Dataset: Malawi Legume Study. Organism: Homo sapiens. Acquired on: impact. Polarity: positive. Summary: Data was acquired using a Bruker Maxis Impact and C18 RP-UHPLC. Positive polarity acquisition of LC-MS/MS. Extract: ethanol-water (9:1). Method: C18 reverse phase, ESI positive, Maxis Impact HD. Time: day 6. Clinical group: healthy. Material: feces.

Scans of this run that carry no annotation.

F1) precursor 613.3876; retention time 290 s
127.1098	8
141.0171	14
159.0334	8
175.1313	8
177.9422	7
189.1603	9
255.2096	10
365.3150	20
366.3167	8
383.3258	100
384.3306	31
401.3303	12
402.3428	8
413.2305	8
511.1995	9
559.3508	8
577.3578	18
595.3702	7

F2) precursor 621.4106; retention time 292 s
243.9369	7
245.9332	19
247.9322	8
269.9340	9
287.9417	7
289.9369	11
311.9450	7
331.9493	17
351.9569	9
393.9697	13
413.9731	9
455.9786	14
475.9886	15
477.9770	9
539.9994	37
540.9941	7
558.0088	9
621.4105	100

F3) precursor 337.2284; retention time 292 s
100.0737	8
125.1302	8
180.1001	6
203.1419	5
215.0432	10
230.9851	10
237.0268	8
240.0490	9
251.0133	9
281.0765	12
292.0541	6
296.1580	23
301.9825	8
302.0981	10
319.7109	6
324.3351	8
331.2112	12
337.2290	100

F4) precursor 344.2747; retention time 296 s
81.0665	2
85.0273	30
113.0940	2
139.0652	3
141.0172	3
171.0938	2
202.1690	2
232.9921	2
233.1649	4
258.9809	2
276.3407	3
281.1859	3
285.2044	5
310.1612	3
310.2674	2
325.2866	3
342.2542	11
344.2752	100

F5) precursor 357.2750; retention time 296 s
84.9571	10
99.9823	8
159.1163	13
161.1281	10
165.0861	8
173.1297	16
193.1225	11
195.1353	11
219.1336	13
224.0913	10
235.1639	10
282.1283	9
313.1180	9
319.1997	13
335.3690	9
339.1557	9
339.2916	10
357.2761	100

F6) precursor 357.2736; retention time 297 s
79.0501	7
85.0261	8
119.0838	6
121.1015	9
147.0757	6
149.1299	10
161.1329	10
189.1673	11
193.1216	7
215.1786	11
217.1829	6
257.2416	7
286.9344	7
298.1642	11
301.2062	7
310.9244	8
314.1816	7
357.2785	100

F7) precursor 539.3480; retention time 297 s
102.0553	9
104.0549	10
115.0693	9
122.0205	10
147.1146	9
162.1104	17
201.1589	14
215.1758	8
237.1049	9
321.2559	12
357.2747	100
358.2800	20
364.0497	9
366.0196	9
400.2620	9
465.9102	14
530.0269	9
537.2869	11

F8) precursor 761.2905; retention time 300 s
177.1153	8
184.0643	9
225.1028	10
271.1398	11
297.1227	12
299.1343	38
300.1391	23
378.4109	7
399.0871	7
461.6617	8
475.0798	9
475.1635	100
476.1717	15
477.1737	13
547.7780	8
654.8560	8
704.0729	7
761.2970	15

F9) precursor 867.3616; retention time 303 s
437.1854	6
453.1007	7
453.1602	100
454.1663	31
455.1689	10

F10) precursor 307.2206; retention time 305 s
80.9489	9
103.9401	9
138.0288	8
159.1137	6
165.1656	8
182.0150	11
196.0266	7
203.0168	6
213.0877	6
239.1969	8
259.0106	7
259.8887	5
284.1121	9
294.9218	9
296.9686	6
305.1405	6
307.2209	100

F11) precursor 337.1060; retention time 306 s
83.0854	73
131.0845	90
169.0448	77
207.0976	67
211.0368	70
211.1202	53
218.8630	77
221.7753	100
237.9625	53
242.1273	60
251.8153	67
257.9266	80
272.9203	97
307.1398	77
321.2030	60
324.0257	83
324.2160	77
329.1646	57

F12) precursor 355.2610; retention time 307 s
85.0270	100
131.0799	56
135.0820	40
144.1021	37
185.0362	39
208.9917	36
213.1611	49
220.1392	36
224.9229	40
269.0227	44
283.0910	39
288.9066	36
299.9413	63
313.1770	47
313.2167	36
314.1497	40
331.1908	59
332.0907	39

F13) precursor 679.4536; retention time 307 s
99.9838	6
168.1081	8
184.0724	7
303.0180	6
327.3102	7
336.9220	7
348.1541	8
366.1301	7
428.7740	7
440.2179	7
500.1058	6
546.2408	6
548.8034	7
593.2960	7
597.2651	7
624.2695	6
639.0249	6
679.4550	100

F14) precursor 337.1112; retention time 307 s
84.0796	72
97.0995	58
167.0186	74
167.0388	67
182.1104	70
182.9676	67
197.0504	56
209.0892	65
211.9553	58
217.0285	72
250.1499	100
263.1446	70
269.7471	98
280.9216	67
282.1069	72
290.0894	79
309.1497	58
314.9510	63

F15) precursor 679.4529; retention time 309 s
138.0947	2
184.0534	2
206.0061	2
229.1334	3
270.0343	2
389.1645	2
391.8743	2
407.7445	2
467.1516	2
494.9398	3
501.3505	2
521.1359	2
538.4956	2
555.2412	2
626.0554	2
660.5341	3
677.4031	2
679.4532	100

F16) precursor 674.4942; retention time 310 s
128.0428	59
175.1178	54
179.1013	52
233.1698	80
292.0601	52
295.8518	61
340.2221	59
359.1279	54
365.8094	59
434.1125	89
598.2325	52
609.0462	82
625.6268	57
635.1173	57
636.4271	54
658.4902	100
662.2902	62
674.4885	57

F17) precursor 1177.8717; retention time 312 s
357.2746	100
358.2784	29
375.2845	12
785.5839	34
786.5861	16
787.5856	5

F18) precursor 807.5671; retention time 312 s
357.2744	46
358.2797	12
415.2768	100
416.2825	25
431.2448	7
433.2876	36
434.2895	9
449.2513	22
450.2555	6
805.5211	5

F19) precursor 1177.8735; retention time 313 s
357.2748	100
358.2792	25
375.2851	12
376.2868	4
785.5070	4
785.5898	32
786.5899	19
787.5930	5

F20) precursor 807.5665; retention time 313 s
357.2748	25
415.2078	4
415.2778	100
416.2812	37
417.2839	9
431.2494	6
433.2888	23
434.2986	6
449.2539	19
467.2631	5
805.5281	4
807.5737	5

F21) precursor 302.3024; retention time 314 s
76.0365	7
105.0627	6
113.0569	6
135.0761	6
161.1297	5
165.0092	6
180.0948	8
184.0906	7
222.7834	6
233.0533	6
234.0296	8
235.0663	12
247.9275	8
259.0936	9
284.2898	17
299.0649	9
300.2839	7
302.3047	100

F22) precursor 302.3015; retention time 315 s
84.9590	9
88.0773	10
113.9690	11
139.0027	7
170.1902	11
175.0461	9
190.1666	7
204.1392	10
228.9819	7
229.1852	10
239.1089	8
240.0851	6
255.0987	8
260.0484	8
273.0599	7
277.9897	7
282.2655	10
302.3044	100

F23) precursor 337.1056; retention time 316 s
106.0256	68
179.0033	74
191.1032	71
199.0852	65
210.0683	74
210.9141	74
220.0399	87
227.0336	71
249.1845	100
261.0010	61
266.9638	68
280.1548	77
285.1787	71
290.9924	94
293.8477	81
312.1197	65
319.1736	84
321.0317	71

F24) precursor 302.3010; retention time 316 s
88.0735	8
101.9476	6
120.0608	8
134.0783	10
148.0597	7
169.0799	5
173.0052	5
174.9826	10
175.1355	8
181.1067	9
211.0684	7
271.0551	5
271.2986	5
280.1499	9
282.2747	5
291.1864	5
300.2865	16
302.3029	100

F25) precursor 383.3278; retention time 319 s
133.1008	20
135.1124	10
145.0993	10
149.0750	9
159.1195	11
161.1291	17
187.1282	8
188.0248	8
189.1685	9
203.1733	9
207.1714	9
234.9862	9
257.2276	8
299.0850	8
331.1550	8
348.1687	9
357.2454	10
383.3230	100

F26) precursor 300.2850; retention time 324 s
112.9890	4
135.1178	5
149.0940	5
151.1474	5
251.1306	4
252.2876	5
257.9837	6
264.2669	6
280.2184	5
281.2660	6
282.2779	100
283.2797	28
295.1565	5

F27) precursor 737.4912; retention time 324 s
80.9496	8
166.0849	7
184.0203	8
408.9571	8
431.8750	7
449.2640	7
453.1950	7
475.2306	7
487.2016	7
582.2814	8
632.6141	7
635.3919	10
640.3026	7
646.3537	7
649.6434	8
705.9980	8
735.4845	11
737.4912	100

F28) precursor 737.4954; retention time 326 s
117.9986	2
118.0657	2
210.9228	2
270.0561	2
307.1629	2
325.1742	2
417.7184	3
421.7894	2
445.3055	2
451.2167	2
484.6970	2
524.7380	2
536.9832	2
542.0446	2
561.0245	2
654.0642	2
735.7256	2
737.4960	100

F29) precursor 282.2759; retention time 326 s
83.0477	7
127.1244	7
129.0963	7
133.0476	5
136.1226	5
147.1167	7
181.1510	6
185.0406	7
192.0455	5
206.2039	6
215.1121	7
216.9714	7
243.2262	5
252.2659	11
263.1416	8
272.1291	7
280.2597	6
282.2768	100

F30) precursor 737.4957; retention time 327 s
144.0735	2
149.0581	3
217.1145	4
301.2084	2
301.8932	3
362.0971	2
371.1727	2
384.0366	2
384.8401	2
543.6033	2
547.8642	3
591.7730	2
593.0312	2
597.1977	2
695.7244	2
711.9871	3
735.3199	2
737.4942	100
